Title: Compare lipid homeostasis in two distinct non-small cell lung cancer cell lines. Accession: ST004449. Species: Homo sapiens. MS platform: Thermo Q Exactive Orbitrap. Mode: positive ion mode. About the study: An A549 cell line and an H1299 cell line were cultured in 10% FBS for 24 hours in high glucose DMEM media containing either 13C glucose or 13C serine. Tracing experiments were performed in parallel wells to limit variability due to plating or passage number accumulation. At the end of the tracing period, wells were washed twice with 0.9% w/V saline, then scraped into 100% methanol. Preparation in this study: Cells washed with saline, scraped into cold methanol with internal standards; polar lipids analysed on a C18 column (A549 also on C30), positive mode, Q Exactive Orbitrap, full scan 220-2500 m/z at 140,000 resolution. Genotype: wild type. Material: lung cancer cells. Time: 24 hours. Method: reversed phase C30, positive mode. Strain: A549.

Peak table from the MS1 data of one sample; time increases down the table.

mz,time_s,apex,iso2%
316.2754,62,8.3e5,-
288.2441,62,6.5e5,-
290.2597,62,5.1e5,-
298.2745,62,4.1e5,-
281.2706,62,3.1e5,-
262.2284,62,9.5e5,-
279.2550,62,5.4e5,-
293.2707,62,5.1e5,-
247.2174,62,4.9e5,-
282.2796,62,4.7e5,-
579.9287,62,4.1e5,-
264.2440,62,4.1e5,-
318.2910,62,4.1e5,-
219.1860,62,3.7e5,-
210.1970,62,3.3e5,-
249.2332,62,3.0e5,-
359.3177,62,2.5e5,-
292.2753,62,2.5e5,-
235.1810,62,2.4e5,-
463.3909,62,2.3e5,-
266.2597,62,2.1e5,-
500.8400,62,2.0e5,21
537.8816,62,2.0e5,-
253.2392,63,1.3e6,-
221.2018,63,4.4e5,-
225.2078,63,4.3e5,-
560.8978,63,2.1e5,-
253.1916,63,1.9e5,-
371.0549,64,2.5e5,-
370.2018,69,2.3e5,-
210.1968,92,7.3e5,-
245.1531,96,3.3e5,-
580.3236,97,7.8e5,8
430.2256,97,4.3e5,-
476.3071,98,5.2e5,-
601.2824,98,5.1e5,15
402.1941,98,4.7e5,-
314.2173,98,4.6e5,-
460.3120,98,3.2e5,-
312.1654,98,2.3e5,-
587.2668,98,2.0e5,-
328.2330,99,9.9e5,-
344.2280,99,8.0e5,-
372.2593,99,7.0e5,-
535.2655,99,4.5e5,-
638.3653,99,4.3e5,-
474.3276,99,4.2e5,-
520.3334,99,3.7e5,-
763.2790,99,3.7e5,23
297.1909,99,3.0e5,-
620.4222,99,2.9e5,-
358.2436,99,2.8e5,-
740.2031,99,2.7e5,21
504.3384,99,2.3e5,-
948.3516,99,2.2e5,32
562.3802,99,2.1e5,29
239.1490,99,1.4e6,-
283.1752,99,9.5e5,-
311.2065,99,6.4e5,-
578.2065,99,5.2e5,12
208.0615,99,4.8e5,-
253.1647,99,4.1e5,-
348.0757,99,2.9e5,-
925.2759,99,2.2e5,-
659.2718,99,2.1e5,-
393.1336,100,9.7e5,8
518.3540,100,2.9e5,-
370.0578,101,8.2e5,9
386.2749,101,7.9e5,-
300.2018,101,5.6e5,-
416.2857,101,4.8e5,-
555.1304,101,3.7e5,-
564.3598,101,2.8e5,-
717.1271,101,2.0e5,-
388.2543,101,7.9e5,-
432.2808,101,7.3e5,-
327.2014,101,3.4e5,-
532.0546,101,3.2e5,-
324.9999,101,3.0e5,-
694.0512,101,2.0e5,-
508.9785,103,8.0e5,-
670.9753,103,3.5e5,-
298.2224,104,4.2e5,-
488.3433,105,7.4e5,-
675.8070,105,7.3e5,-
530.3722,105,7.3e5,-
267.1806,105,6.9e5,-
325.2214,105,6.9e5,-
508.3585,105,6.5e5,-
654.4522,105,6.3e5,-
632.9415,105,5.7e5,-
767.8680,105,5.7e5,-
756.5246,105,5.4e5,-
479.3372,105,5.4e5,-
532.3697,105,5.3e5,-
661.9624,105,5.1e5,-
552.3845,105,4.8e5,-
523.3639,105,4.8e5,-
647.4446,105,4.6e5,-
625.4308,105,4.3e5,-
705.9880,105,4.3e5,-
501.3503,105,4.0e5,-
574.3979,105,4.0e5,-
545.3762,105,3.4e5,-
370.2433,105,2.7e5,-
588.4141,106,1.4e6,-
559.3920,106,1.1e6,-
763.5295,106,1.1e6,-
648.4537,106,1.0e6,-
639.4470,106,1.0e6,-
636.4463,106,9.7e5,-
566.4005,106,9.5e5,-
515.3663,106,9.3e5,-
223.1541,106,9.2e5,-
486.3457,106,9.0e5,-
665.1377,106,8.9e5,-
610.4260,106,8.8e5,-
603.4175,106,8.8e5,-
626.4424,106,8.7e5,-
712.4952,106,8.6e5,-
726.5114,106,8.6e5,-
615.2893,106,8.5e5,-
770.5378,106,8.5e5,-
689.8174,106,8.3e5,-
537.3795,106,8.2e5,-
631.1150,106,8.0e5,-
694.4883,106,7.9e5,-
750.5211,106,7.8e5,-
738.5155,106,7.7e5,-
631.7777,106,7.6e5,-
268.2118,106,7.4e5,-
806.5670,106,7.3e5,-
683.4740,106,7.3e5,-
581.4052,106,7.1e5,-
821.5718,106,7.1e5,-
692.4803,106,7.0e5,-
650.4618,106,7.0e5,-
728.5101,106,7.0e5,-
828.5795,106,7.0e5,-
723.8404,106,6.9e5,-
621.7716,106,6.9e5,-
617.1006,106,6.8e5,-
573.0729,106,6.8e5,-
799.5599,106,6.6e5,-
587.7484,106,6.6e5,-
592.4200,106,6.5e5,-
679.8134,106,6.2e5,-
675.9789,106,6.2e5,-
577.7443,106,6.2e5,-
713.8357,106,6.1e5,-
720.0045,106,6.1e5,-
568.4007,106,6.1e5,-
753.1914,106,6.1e5,-
339.2377,106,6.1e5,-
733.8452,106,6.0e5,-
690.9835,106,6.0e5,-
772.5375,106,5.9e5,-
583.0769,106,5.7e5,-
735.0099,106,5.7e5,-
850.5965,106,5.7e5,-
464.3326,106,5.7e5,-
865.6009,106,5.6e5,-
634.4380,106,5.6e5,-
748.8537,106,5.4e5,-
699.1601,106,5.3e5,-
794.5474,106,5.3e5,-
814.5678,106,5.2e5,-
736.5057,106,5.0e5,-
757.8624,106,4.9e5,-
764.0304,106,4.8e5,-
457.3244,106,4.7e5,-
852.5896,106,4.7e5,-
747.8586,106,4.6e5,-
749.5180,106,4.5e5,-
727.5030,106,4.5e5,-
704.1665,106,4.4e5,-
901.6285,106,4.4e5,-
910.6322,106,4.2e5,-
676.9673,106,3.9e5,-
762.8684,106,3.8e5,-
678.4643,106,3.7e5,-
787.5485,106,3.6e5,-
838.5719,106,3.6e5,-
435.3114,106,3.5e5,-
851.5853,106,3.3e5,-
212.1646,106,3.0e5,-
486.3277,106,2.9e5,-
604.4275,107,1.2e6,-
400.2907,107,1.2e6,-
602.4293,107,1.2e6,-
762.5386,107,1.2e6,-
662.4698,107,1.1e6,-
777.5439,107,1.1e6,-
595.4212,107,1.0e6,-
755.5324,107,1.0e6,-
444.3170,107,1.0e6,-
546.3853,107,1.0e6,-
624.4423,107,9.8e5,-
764.5374,107,9.5e5,-
653.4636,107,9.4e5,-
